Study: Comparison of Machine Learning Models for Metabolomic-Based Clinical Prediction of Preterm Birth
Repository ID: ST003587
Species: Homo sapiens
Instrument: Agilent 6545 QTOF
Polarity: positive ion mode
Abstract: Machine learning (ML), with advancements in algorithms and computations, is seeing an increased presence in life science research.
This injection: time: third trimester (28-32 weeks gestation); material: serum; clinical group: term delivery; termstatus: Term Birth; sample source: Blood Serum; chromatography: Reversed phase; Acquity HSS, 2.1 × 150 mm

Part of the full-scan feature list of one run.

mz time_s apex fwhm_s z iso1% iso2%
112.059 407 5.3e2 3 - - -
237.109 408 2.6e3 8 - - -
404.237 408 1.1e3 7 2 37 -
127.072 408 4.0e2 16 - - -
183.101 408 1.2e3 13 - - -
323.181 408 7.1e2 6 - - -
142.122 408 6.5e2 4 - - -
419.259 408 5.5e2 7 - - -
249.145 409 1.7e3 5 - - -
178.122 409 4.4e2 4 - - -
334.236 409 3.8e2 3 - - -
426.751 409 3.9e2 7 - - -
126.549 409 1.0e3 4 - - -
211.064 409 4.4e2 2 - - -
195.098 409 4.4e2 2 - - -
123.080 410 7.2e2 17 - - -
155.107 410 5.2e2 5 - - -
225.109 410 4.1e2 4 - - -
426.250 410 9.8e2 8 - - -
217.081 410 8.8e2 4 - - -
277.103 410 8.1e2 3 - - -
231.099 410 6.4e2 5 - - -
183.174 410 4.9e2 4 - - -
210.146 410 3.8e2 3 - - -
292.190 410 5.5e2 7 - - -
235.093 411 3.9e2 4 - - -
448.263 411 7.6e2 8 2 44 -
164.077 411 6.0e2 3 - - -
271.189 411 5.5e2 4 - - -
230.248 411 4.2e2 4 - - -
184.591 411 3.8e2 1 - - -
177.088 411 5.5e2 6 - - -
160.957 412 5.8e2 73 - - -
307.150 412 4.3e2 16 - - -
205.119 412 4.7e2 6 - - -
356.881 412 3.9e2 12 - - -
277.140 413 1.1e3 8 - - -
369.141 413 4.6e2 4 - - -
315.176 413 4.4e2 4 - - -
470.276 413 5.8e2 9 2 49 -
